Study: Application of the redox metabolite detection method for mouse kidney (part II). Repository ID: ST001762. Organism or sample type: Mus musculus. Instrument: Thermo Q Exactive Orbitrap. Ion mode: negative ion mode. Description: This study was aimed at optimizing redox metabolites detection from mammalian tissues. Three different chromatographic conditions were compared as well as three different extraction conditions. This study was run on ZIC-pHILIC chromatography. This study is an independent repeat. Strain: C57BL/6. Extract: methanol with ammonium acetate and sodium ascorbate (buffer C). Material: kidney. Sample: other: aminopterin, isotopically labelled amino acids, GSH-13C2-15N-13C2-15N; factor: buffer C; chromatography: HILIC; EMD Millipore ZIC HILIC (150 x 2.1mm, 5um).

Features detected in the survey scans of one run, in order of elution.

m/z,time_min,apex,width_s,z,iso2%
331.070,11.54,1.3e5,10,-,-
221.030,11.54,1.3e5,14,-,-
187.025,11.54,1.3e5,15,-,-
278.016,11.58,5.2e5,13,-,-
353.005,11.58,4.4e5,12,1,-
312.008,11.58,3.4e5,28,-,-
189.088,11.58,2.4e5,15,-,-
260.125,11.58,2.2e5,13,1,-
175.999,11.58,1.2e5,11,-,-
188.020,11.58,1.1e5,48,-,-
263.005,11.58,1.0e5,12,-,-
118.952,11.58,9.4e4,58,-,-
216.929,11.58,9.3e4,22,-,-
267.102,11.58,9.0e4,12,-,-
281.015,11.60,3.5e5,17,-,-
399.083,11.60,1.1e5,11,-,-
285.121,11.61,1.0e5,13,-,-
236.024,11.61,8.7e4,14,-,-
210.972,11.65,7.1e5,20,-,-
78.959,11.65,6.2e5,17,-,-
296.026,11.65,3.1e5,16,1,-
200.965,11.65,2.7e5,11,-,-
209.976,11.65,1.9e5,20,-,-
110.970,11.65,1.9e5,11,-,-
302.065,11.65,1.5e5,16,1,-
105.936,11.65,1.4e5,263,-,-
262.953,11.65,1.4e5,11,-,-
314.006,11.65,9.3e4,23,-,-
158.944,11.65,9.3e4,22,-,-
90.992,11.65,7.8e4,17,-,-
321.131,11.67,3.5e5,16,1,-
288.950,11.69,7.7e5,15,-,-
242.031,11.69,9.8e4,12,-,-
186.965,11.69,9.3e4,17,-,-
289.949,11.69,8.2e4,15,-,-
318.096,11.72,1.5e5,4,-,-
89.991,11.72,1.3e5,20,-,-
391.033,11.72,9.1e4,4,-,-
588.076,11.76,3.7e5,15,1,8
276.019,11.76,3.2e5,17,-,-
